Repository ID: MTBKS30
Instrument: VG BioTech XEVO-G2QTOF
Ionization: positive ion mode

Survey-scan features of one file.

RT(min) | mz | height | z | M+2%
5.48 | 1041.528 | 8.7e2 | - | -
5.48 | 1349.576 | 6.4e2 | - | -
5.48 | 1067.450 | 9.8e2 | - | -
5.48 | 124.081 | 6.4e2 | - | -
5.48 | 1152.964 | 6.3e2 | - | -
5.49 | 406.204 | 2.1e3 | - | -
5.49 | 1192.476 | 9.5e2 | - | -
5.49 | 303.229 | 6.9e2 | - | -
5.49 | 654.250 | 6.7e2 | - | -
5.49 | 367.126 | 6.3e2 | - | -
5.49 | 1349.630 | 5.9e2 | - | -
5.49 | 267.211 | 1.2e3 | - | -
5.49 | 126.099 | 9.0e2 | - | -
5.49 | 203.180 | 8.7e2 | - | -
5.49 | 551.284 | 5.9e2 | - | -
5.49 | 1086.507 | 1.5e3 | - | -
5.49 | 529.183 | 8.4e2 | - | -
5.49 | 1023.512 | 6.7e2 | 1 | -
5.49 | 407.294 | 1.7e3 | - | -
5.49 | 469.259 | 8.9e2 | - | -
5.49 | 1153.476 | 8.2e2 | - | -
5.49 | 1068.462 | 7.0e2 | - | -
5.50 | 1023.531 | 1.0e3 | - | -
5.50 | 444.324 | 6.2e2 | - | -
5.50 | 1167.416 | 6.2e2 | - | -
5.50 | 426.310 | 5.9e2 | - | -
5.50 | 1193.557 | 2.1e3 | 1 | -
5.50 | 505.272 | 1.3e3 | - | -
5.50 | 107.085 | 9.7e2 | - | -
5.50 | 205.072 | 6.5e2 | - | -
5.50 | 1196.988 | 6.1e2 | 2 | -
5.50 | 1041.545 | 1.2e3 | - | -
5.50 | 1031.501 | 1.1e3 | 1 | -
5.50 | 1454.106 | 6.7e2 | - | -
5.50 | 1462.082 | 5.9e2 | - | -
5.50 | 1197.987 | 9.1e2 | - | -
5.50 | 269.229 | 8.3e2 | - | -
5.50 | 205.070 | 7.9e2 | - | -
5.50 | 682.253 | 9.3e2 | - | -
5.50 | 869.451 | 6.1e2 | - | -
5.51 | 487.263 | 2.1e3 | - | -
5.51 | 233.190 | 1.1e3 | - | -
5.51 | 469.250 | 1.1e3 | - | -
5.51 | 303.232 | 6.9e2 | - | -
5.51 | 451.253 | 6.6e2 | - | -
5.51 | 765.369 | 1.2e3 | 1 | -
5.51 | 133.101 | 6.9e2 | - | -
5.51 | 1366.618 | 5.9e2 | - | -
5.51 | 705.352 | 1.7e3 | - | -
5.51 | 586.224 | 1.1e3 | - | -
5.51 | 1124.510 | 8.6e2 | - | -
5.51 | 1129.409 | 7.5e2 | - | -
5.51 | 451.243 | 6.8e2 | - | -
5.51 | 1193.460 | 6.1e2 | 1 | -
5.51 | 285.220 | 1.7e3 | - | -
5.51 | 1107.507 | 1.7e3 | 1 | -
5.51 | 1087.493 | 1.0e3 | 1 | -
5.51 | 548.208 | 9.9e2 | - | -
5.51 | 1201.959 | 9.1e2 | - | -
5.51 | 301.215 | 6.6e2 | - | -
5.51 | 487.269 | 2.1e3 | - | -
5.51 | 159.117 | 8.9e2 | - | -
5.51 | 171.092 | 8.1e2 | - | -
5.51 | 1031.519 | 7.8e2 | - | -
5.51 | 505.257 | 6.8e2 | - | -
5.51 | 1205.482 | 6.7e2 | - | -
5.51 | 488.266 | 5.9e2 | - | -
5.51 | 444.315 | 6.0e2 | - | -
5.52 | 425.316 | 8.7e2 | - | -
5.52 | 1123.525 | 1.5e3 | - | -
5.52 | 1104.519 | 1.2e3 | - | -
5.52 | 525.268 | 1.0e3 | - | -
5.52 | 1107.530 | 8.9e2 | - | -
5.52 | 147.117 | 8.1e2 | - | -
5.52 | 1106.492 | 2.1e3 | - | -
5.52 | 285.222 | 2.0e3 | - | -
5.52 | 443.319 | 1.8e3 | - | -
5.52 | 499.309 | 6.3e2 | - | -
5.52 | 1205.470 | 1.1e3 | - | -
5.52 | 706.355 | 6.1e2 | - | -
5.53 | 469.256 | 1.1e3 | - | -
5.53 | 1185.438 | 7.9e2 | - | -
5.53 | 201.164 | 9.6e2 | - | -
5.53 | 269.225 | 1.1e3 | - | -
5.53 | 487.276 | 9.6e2 | - | -
5.53 | 705.333 | 7.7e2 | - | -
5.53 | 505.264 | 7.4e2 | - | -
5.53 | 1005.514 | 5.8e2 | - | -
5.53 | 487.253 | 9.7e2 | - | -
5.53 | 593.290 | 6.9e2 | - | -
5.53 | 524.270 | 6.0e2 | - | -
5.54 | 1123.502 | 1.8e3 | - | -
5.54 | 1085.507 | 1.1e3 | - | -
5.54 | 1193.517 | 9.8e2 | - | -
5.54 | 1067.463 | 7.2e2 | - | -
5.54 | 303.232 | 6.3e2 | - | -
5.54 | 1184.445 | 1.5e3 | - | -
5.54 | 1087.467 | 7.5e2 | - | -
5.54 | 397.142 | 7.1e2 | - | -
5.54 | 553.304 | 5.9e2 | - | -
5.54 | 1104.487 | 1.8e3 | - | -
5.54 | 425.309 | 7.8e2 | - | -
5.54 | 593.300 | 6.9e2 | - | -
5.54 | 547.181 | 9.4e2 | - | -
5.54 | 566.201 | 7.3e2 | - | -
5.54 | 469.249 | 6.6e2 | - | -
5.54 | 161.133 | 5.8e2 | - | -
5.55 | 1103.467 | 1.9e3 | - | -
5.55 | 1166.458 | 6.2e2 | - | -
5.55 | 586.220 | 6.0e2 | - | -
5.55 | 487.269 | 1.0e3 | - | -
5.55 | 526.271 | 8.7e2 | - | -
5.55 | 1085.459 | 2.0e3 | - | -
5.55 | 287.236 | 1.3e3 | - | -
5.55 | 548.211 | 6.0e2 | - | -
5.55 | 652.232 | 1.1e3 | - | -
5.56 | 287.236 | 1.5e3 | - | -
5.56 | 468.243 | 1.4e3 | - | -
5.56 | 431.220 | 1.0e3 | - | -
5.56 | 1205.451 | 8.2e2 | - | -
5.56 | 524.271 | 6.7e2 | - | -
5.56 | 1201.945 | 6.6e2 | - | -
5.56 | 765.371 | 6.5e2 | - | -
5.56 | 1165.455 | 1.1e3 | - | -
5.56 | 423.281 | 1.0e3 | - | -
5.56 | 285.221 | 1.1e3 | - | -
5.56 | 269.226 | 8.4e2 | - | -
5.56 | 1105.522 | 7.7e2 | - | -
5.56 | 556.270 | 7.6e2 | 1 | -
5.57 | 1183.459 | 1.1e3 | - | -
5.57 | 1085.474 | 1.6e3 | - | -
5.57 | 566.221 | 9.0e2 | - | -
5.57 | 1103.505 | 1.1e3 | - | -
5.57 | 443.312 | 7.1e2 | - | -
5.57 | 1122.486 | 2.0e3 | - | -
5.57 | 425.305 | 9.3e2 | 1 | -
5.57 | 233.188 | 9.2e2 | - | -
5.57 | 548.198 | 7.2e2 | - | -
5.57 | 439.287 | 6.8e2 | - | -
5.58 | 317.175 | 9.2e2 | - | -
5.58 | 319.228 | 7.5e2 | - | -
5.58 | 618.273 | 6.3e2 | - | -
5.58 | 397.134 | 1.6e3 | - | -
5.58 | 524.262 | 1.5e3 | - | -
5.58 | 397.125 | 1.2e3 | - | -
5.58 | 423.293 | 7.9e2 | - | -
5.58 | 683.256 | 6.6e2 | - | -
5.59 | 431.222 | 7.2e2 | - | -
5.59 | 1085.502 | 6.6e2 | - | -
5.59 | 469.254 | 1.3e3 | - | -
5.59 | 565.205 | 2.0e3 | - | -
5.59 | 526.273 | 1.2e3 | - | -
5.59 | 217.194 | 6.3e2 | - | -
5.59 | 1204.441 | 7.4e2 | - | -
5.59 | 1123.497 | 7.0e2 | - | -
5.60 | 219.176 | 5.9e2 | - | -
5.60 | 235.205 | 7.8e2 | - | -
5.60 | 1204.460 | 7.2e2 | - | -
5.60 | 259.207 | 9.9e2 | - | -
5.61 | 1122.511 | 9.4e2 | - | -
5.61 | 469.256 | 7.2e2 | - | -
5.61 | 709.307 | 1.4e3 | - | -
5.61 | 339.107 | 8.8e2 | - | -
5.61 | 665.305 | 7.0e2 | - | -
5.62 | 565.216 | 1.3e3 | - | -
5.62 | 397.136 | 6.3e2 | - | -
5.62 | 443.308 | 6.6e2 | - | -
5.62 | 547.190 | 5.9e2 | - | -
5.62 | 201.160 | 7.0e2 | - | -
5.62 | 709.324 | 6.2e2 | - | -
5.62 | 652.234 | 9.1e2 | - | -
5.62 | 548.258 | 8.2e2 | - | -
5.62 | 709.294 | 8.2e2 | - | -
5.62 | 177.054 | 1.7e3 | - | -
5.62 | 301.216 | 1.3e3 | - | -
5.62 | 305.247 | 1.2e3 | - | -
5.62 | 652.242 | 8.7e2 | - | -
5.62 | 551.232 | 8.3e2 | - | -
5.63 | 285.223 | 7.6e2 | - | -
5.63 | 585.234 | 7.2e2 | - | -
5.63 | 283.171 | 7.0e2 | - | -
5.63 | 485.256 | 1.7e3 | - | -
5.63 | 424.289 | 9.0e2 | - | -
5.63 | 644.275 | 8.7e2 | - | -
5.63 | 1202.428 | 6.8e2 | - | -
5.63 | 285.214 | 6.0e2 | - | -
5.63 | 391.127 | 9.0e2 | - | -
5.63 | 409.141 | 7.4e2 | - | -
5.63 | 626.268 | 6.2e2 | - | -
5.64 | 551.285 | 1.6e3 | 1 | -
5.64 | 305.242 | 6.5e2 | - | -
5.64 | 449.238 | 6.2e2 | - | -
5.64 | 594.239 | 7.9e2 | - | -
5.64 | 249.185 | 6.4e2 | - | -
5.64 | 492.239 | 7.1e2 | - | -
5.64 | 1071.497 | 1.9e3 | 1 | -
5.64 | 1072.494 | 1.1e3 | - | -
5.64 | 592.292 | 1.1e3 | 1 | -
5.64 | 175.147 | 8.8e2 | - | -
5.64 | 229.179 | 7.7e2 | - | -
5.64 | 471.268 | 6.6e2 | - | -
5.64 | 451.239 | 6.1e2 | - | -
5.64 | 499.253 | 6.0e2 | - | -
5.65 | 633.329 | 1.1e3 | 1 | -
5.65 | 233.190 | 9.5e2 | - | -
5.65 | 439.282 | 6.7e2 | - | -
5.65 | 1013.504 | 8.8e2 | - | -
5.65 | 471.276 | 7.2e2 | - | -
5.65 | 547.247 | 1.4e3 | 1 | -
5.66 | 644.264 | 5.9e2 | - | -
5.66 | 269.226 | 1.2e3 | - | -
5.66 | 454.267 | 9.1e2 | - | -
5.66 | 303.232 | 9.0e2 | - | -
5.66 | 867.428 | 6.2e2 | - | -
5.66 | 409.133 | 1.4e3 | - | -
5.66 | 687.369 | 6.0e2 | - | -
5.66 | 467.228 | 7.3e2 | - | -
5.66 | 285.219 | 7.1e2 | - | -
5.66 | 221.190 | 9.8e2 | - | -
5.66 | 722.341 | 8.7e2 | - | -
5.66 | 1031.516 | 8.1e2 | - | -
5.66 | 535.217 | 6.9e2 | - | -
5.66 | 367.132 | 5.9e2 | - | -
5.67 | 1071.513 | 1.3e3 | - | -
5.67 | 501.322 | 1.3e3 | - | -
5.67 | 109.028 | 8.8e2 | - | -
5.67 | 867.442 | 6.0e2 | - | -
5.67 | 868.436 | 6.0e2 | - | -
5.67 | 484.313 | 1.4e3 | 1 | -
5.67 | 576.306 | 8.7e2 | - | -
5.67 | 169.049 | 8.1e2 | - | -
5.67 | 417.241 | 7.1e2 | - | -
5.67 | 1236.578 | 7.0e2 | - | -
5.67 | 503.271 | 6.9e2 | - | -
5.67 | 127.038 | 1.7e3 | - | -
5.67 | 391.123 | 1.6e3 | - | -
5.67 | 1013.484 | 7.2e2 | - | -
5.67 | 259.204 | 7.1e2 | - | -
5.67 | 721.337 | 2.0e3 | - | -
5.67 | 655.265 | 1.7e3 | - | -
5.67 | 435.251 | 1.6e3 | 1 | -
5.67 | 576.296 | 1.3e3 | - | -
5.67 | 406.208 | 7.1e2 | - | -
5.67 | 963.363 | 7.1e2 | - | -
5.67 | 534.226 | 2.1e3 | - | -
5.67 | 471.271 | 7.7e2 | - | -
5.67 | 1031.505 | 6.4e2 | - | -
5.67 | 541.265 | 6.0e2 | 1 | -
5.67 | 1073.514 | 1.2e3 | - | -
5.67 | 626.256 | 1.0e3 | - | -
5.67 | 467.246 | 6.5e2 | - | -
5.67 | 367.124 | 6.0e2 | - | -
5.68 | 594.310 | 2.1e3 | 1 | -
5.68 | 187.060 | 1.8e3 | - | -
5.68 | 963.348 | 7.6e2 | - | -
5.68 | 444.320 | 8.2e2 | - | -
5.68 | 145.049 | 8.0e2 | - | -
5.68 | 293.213 | 7.7e2 | - | -
5.68 | 467.315 | 6.7e2 | - | -
5.69 | 365.142 | 6.2e2 | - | -
5.69 | 408.298 | 1.1e3 | - | -
5.69 | 541.266 | 8.9e2 | 1 | -
5.69 | 469.249 | 6.4e2 | - | -
5.69 | 827.442 | 7.1e2 | - | -
5.69 | 587.334 | 6.7e2 | - | -
5.69 | 1103.473 | 6.3e2 | - | -
5.69 | 595.306 | 6.3e2 | - | -
5.69 | 426.307 | 9.3e2 | - | -
5.69 | 571.194 | 6.1e2 | - | -
5.70 | 1007.551 | 1.8e3 | - | -
5.70 | 625.243 | 8.2e2 | - | -
5.70 | 283.168 | 1.0e3 | - | -
5.70 | 827.429 | 7.0e2 | - | -
5.70 | 293.207 | 5.9e2 | - | -
5.70 | 444.316 | 9.5e2 | 1 | -
5.70 | 311.237 | 9.3e2 | - | -
5.70 | 809.417 | 8.6e2 | - | -
5.70 | 299.164 | 2.1e3 | 1 | -
5.70 | 467.241 | 1.9e3 | - | -
5.70 | 123.080 | 1.8e3 | - | -
5.70 | 170.088 | 1.4e3 | - | -
5.70 | 647.373 | 1.0e3 | - | -
5.70 | 1236.594 | 9.2e2 | - | -
5.70 | 991.531 | 7.5e2 | - | -
5.70 | 1104.492 | 7.0e2 | - | -
5.70 | 293.215 | 7.0e2 | - | -
5.71 | 520.289 | 1.3e3 | - | -
5.71 | 317.175 | 9.5e2 | 1 | -
5.71 | 1269.613 | 7.0e2 | - | -
5.71 | 987.517 | 7.4e2 | - | -
5.71 | 969.501 | 7.1e2 | - | -
5.71 | 647.381 | 1.0e3 | - | -
5.71 | 791.426 | 6.5e2 | - | -
5.71 | 769.388 | 1.4e3 | - | -
5.71 | 827.441 | 1.1e3 | - | -
5.71 | 809.438 | 9.7e2 | - | -
5.71 | 449.232 | 2.1e3 | - | -
5.71 | 750.371 | 1.0e3 | - | -
5.71 | 408.293 | 7.0e2 | - | -
5.71 | 805.341 | 1.2e3 | - | -
5.71 | 281.153 | 9.4e2 | - | -
5.71 | 487.268 | 9.4e2 | - | -
5.71 | 251.176 | 8.7e2 | - | -
5.71 | 541.270 | 7.4e2 | - | -
5.71 | 785.427 | 7.4e2 | - | -
5.72 | 253.194 | 1.3e3 | - | -
5.72 | 690.344 | 1.2e3 | - | -
5.72 | 524.262 | 1.0e3 | - | -
5.72 | 187.063 | 9.3e2 | - | -
5.72 | 468.248 | 7.4e2 | - | -
5.72 | 1253.656 | 6.9e2 | - | -
5.72 | 1251.631 | 1.8e3 | - | -
5.72 | 525.269 | 1.7e3 | - | -
5.72 | 1087.494 | 1.3e3 | 1 | 53
5.72 | 329.247 | 9.1e2 | 1 | -
5.72 | 551.272 | 8.0e2 | - | -
5.72 | 990.553 | 7.8e2 | - | -
5.72 | 450.235 | 7.3e2 | - | -
5.72 | 987.504 | 6.1e2 | 1 | -
5.72 | 451.248 | 1.5e3 | - | -
5.72 | 519.332 | 9.4e2 | - | -
5.74 | 501.320 | 1.9e3 | 1 | 13
5.74 | 469.257 | 1.4e3 | - | -
5.74 | 1352.607 | 8.3e2 | 1 | -
5.74 | 273.222 | 1.1e3 | - | -
5.74 | 812.446 | 9.2e2 | - | -
5.74 | 1270.674 | 8.4e2 | - | -
5.74 | 237.167 | 7.8e2 | - | -
5.74 | 785.433 | 6.6e2 | - | -
5.74 | 290.086 | 6.4e2 | - | -
5.74 | 826.412 | 6.3e2 | - | -
5.75 | 171.102 | 9.9e2 | - | -
5.75 | 1352.620 | 9.5e2 | - | -
5.75 | 253.195 | 1.3e3 | - | -
5.75 | 805.356 | 8.8e2 | - | -
5.75 | 653.324 | 1.1e3 | - | -
5.75 | 806.347 | 7.0e2 | 1 | -
5.75 | 467.244 | 7.9e2 | - | -
5.75 | 1269.617 | 6.7e2 | - | -
5.76 | 812.434 | 6.3e2 | 1 | -
5.76 | 551.287 | 1.2e3 | - | -
5.76 | 576.308 | 6.7e2 | 1 | -
5.76 | 311.235 | 5.9e2 | - | -
5.76 | 1000.884 | 8.5e2 | - | -
5.76 | 981.367 | 8.3e2 | - | -
5.76 | 643.266 | 6.0e2 | - | -
5.77 | 576.300 | 8.3e2 | - | -
5.77 | 567.225 | 1.0e3 | - | -
5.77 | 175.147 | 9.1e2 | - | -
5.77 | 591.267 | 9.7e2 | 1 | -
5.78 | 249.185 | 1.8e3 | - | -
5.78 | 551.284 | 1.2e3 | - | -
5.78 | 1000.555 | 9.5e2 | - | -
5.78 | 463.274 | 8.1e2 | - | -
5.78 | 231.174 | 7.3e2 | - | -
5.78 | 201.163 | 1.1e3 | 1 | -
5.79 | 231.050 | 9.8e2 | - | -
5.79 | 111.020 | 6.9e2 | - | -
5.79 | 187.096 | 6.2e2 | - | -
5.79 | 175.148 | 1.1e3 | - | -
5.80 | 634.380 | 9.4e2 | 1 | -
5.80 | 501.321 | 8.9e2 | - | -
5.80 | 109.101 | 7.4e2 | - | -
5.80 | 459.311 | 1.9e3 | 1 | -
5.80 | 161.132 | 6.7e2 | - | -
5.80 | 253.211 | 6.8e2 | - | -
5.80 | 627.275 | 9.4e2 | - | -
5.80 | 147.116 | 8.9e2 | - | -
5.80 | 177.054 | 1.8e3 | - | -
5.80 | 305.247 | 1.3e3 | - | -
5.80 | 149.131 | 9.6e2 | - | -
5.80 | 127.111 | 6.8e2 | - | -
5.80 | 768.378 | 6.5e2 | - | -
5.80 | 431.214 | 5.9e2 | - | -
5.80 | 425.304 | 1.1e3 | - | -
5.80 | 406.287 | 7.5e2 | - | -
5.81 | 287.237 | 1.8e3 | - | -
5.81 | 269.226 | 1.4e3 | - | -
5.81 | 133.101 | 9.2e2 | - | -
5.81 | 339.108 | 8.4e2 | - | -
5.81 | 143.106 | 7.4e2 | - | -
5.81 | 551.232 | 6.2e2 | - | -
5.81 | 765.371 | 1.2e3 | - | -
5.81 | 443.312 | 8.4e2 | - | -
5.81 | 705.352 | 1.4e3 | 1 | -
5.81 | 467.229 | 8.3e2 | - | -
5.81 | 533.220 | 7.7e2 | - | -
5.81 | 768.389 | 7.1e2 | - | -
5.82 | 1351.615 | 9.3e2 | 1 | 39
5.82 | 467.239 | 8.1e2 | - | -
5.82 | 1333.600 | 7.0e2 | 1 | -
5.82 | 765.382 | 6.4e2 | - | -
5.82 | 424.286 | 1.0e3 | - | -
5.83 | 303.235 | 6.6e2 | - | -
5.83 | 570.229 | 6.6e2 | - | -
5.83 | 630.289 | 5.9e2 | - | -
5.83 | 171.100 | 1.5e3 | - | -
5.83 | 425.301 | 7.4e2 | - | -
5.83 | 1152.456 | 1.3e3 | - | -
5.83 | 1098.443 | 6.2e2 | - | -
